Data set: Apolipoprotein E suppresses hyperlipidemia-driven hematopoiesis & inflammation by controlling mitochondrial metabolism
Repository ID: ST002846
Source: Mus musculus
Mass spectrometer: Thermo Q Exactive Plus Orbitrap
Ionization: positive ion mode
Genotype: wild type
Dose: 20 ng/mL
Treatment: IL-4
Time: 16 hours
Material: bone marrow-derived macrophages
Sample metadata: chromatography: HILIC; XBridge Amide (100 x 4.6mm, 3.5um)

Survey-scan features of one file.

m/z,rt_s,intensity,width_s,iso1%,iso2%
588.859,522,1.7e5,15,-,-
151.951,522,1.5e5,10,-,-
333.122,522,1.3e5,8,-,-
789.794,523,1.3e6,8,-,-
375.840,523,1.2e6,10,-,-
471.820,523,9.9e5,12,-,-
473.817,523,6.5e5,12,-,-
571.793,523,5.6e5,12,-,-
136.923,523,5.0e5,10,-,-
854.786,523,4.4e5,8,-,-
669.770,523,4.0e5,10,-,-
597.837,523,4.0e5,8,-,-
499.860,523,4.0e5,10,-,-
695.813,523,3.6e5,7,-,-
198.959,523,3.2e5,15,-,-
98.000,523,3.0e5,15,-,-
245.114,523,2.8e5,23,-,-
765.747,523,2.8e5,8,-,-
234.784,523,2.4e5,13,-,-
377.838,523,2.3e5,8,-,-
282.980,523,2.3e5,20,-,-
793.788,523,2.2e5,8,-,-
234.875,523,2.0e5,12,-,-
243.955,523,2.0e5,15,-,-
329.921,523,1.9e5,7,-,-
732.765,523,1.7e5,8,-,-
662.828,523,1.6e5,7,-,-
756.809,525,1.3e6,8,22,66
201.923,525,9.6e5,10,-,-
303.905,525,7.3e5,10,-,-
401.882,525,6.1e5,10,-,-
165.930,525,5.7e5,12,-,-
136.949,525,4.2e5,15,-,-
536.813,525,3.7e5,8,-,-
538.810,525,3.5e5,8,-,-
201.919,525,3.3e5,10,-,-
163.970,525,3.2e5,7,-,-
80.987,525,2.8e5,20,-,-
279.861,525,2.6e5,8,-,-
675.841,525,2.5e5,10,-,-
636.785,525,2.2e5,8,-,-
279.110,525,1.4e5,10,-,-
625.850,527,1.5e6,7,-,-
79.992,527,1.1e6,15,-,-
723.827,527,7.9e5,8,-,-
627.848,527,7.3e5,7,-,-
438.836,527,6.7e5,8,-,-
821.803,527,5.4e5,7,-,-
205.928,527,5.3e5,10,-,-
202.932,527,5.1e5,10,-,-
79.993,527,4.7e5,18,-,-
440.833,527,4.3e5,8,-,-
164.977,527,4.0e5,8,-,-
126.006,527,3.8e5,10,-,-
577.867,527,2.9e5,12,-,-
289.959,527,2.7e5,13,-,-
564.853,527,2.7e5,7,-,-
634.788,527,2.4e5,7,-,-
79.963,527,1.9e5,20,-,-
79.981,527,1.7e5,13,-,-
343.945,527,1.5e5,8,-,-
328.945,528,1.5e6,8,-,-
529.872,528,1.4e6,7,-,-
576.977,528,1.3e6,7,-,-
191.982,528,1.2e6,10,-,-
453.959,528,1.2e6,7,-,-
303.938,528,1.2e6,5,-,-
652.888,528,1.1e6,5,-,-
201.926,528,1.1e6,7,-,-
690.843,528,1.0e6,7,-,-
491.916,528,9.3e5,7,-,-
207.960,528,8.2e5,7,-,-
479.890,528,6.3e5,10,-,-
125.969,528,5.0e5,10,-,-
126.038,528,4.0e5,8,-,-
359.922,528,3.0e5,8,-,-
126.030,528,2.7e5,8,-,-
481.888,528,2.0e5,8,-,-
286.105,528,1.8e5,12,-,-
76.039,528,1.2e5,8,-,-
511.900,530,1.5e6,5,-,-
127.019,530,1.0e6,8,-,-
285.934,530,1.0e6,5,-,-
108.011,530,9.5e5,8,-,-
288.992,530,6.5e5,7,-,-
259.892,530,5.7e5,5,-,-
246.022,530,4.9e5,7,-,-
375.098,530,3.4e5,5,-,-
185.059,530,2.6e5,7,-,-
144.048,530,1.9e5,8,-,-
161.993,532,6.2e5,5,-,-
70.065,532,3.0e5,15,-,-
115.087,532,1.7e5,60,-,-
260.928,533,1.4e6,5,-,-
595.974,533,1.4e6,5,-,-
222.005,533,6.1e5,7,-,-
329.007,533,4.8e5,13,-,-
247.004,533,4.4e5,8,-,-
391.950,535,1.5e6,7,-,-
121.974,535,1.4e6,20,-,-
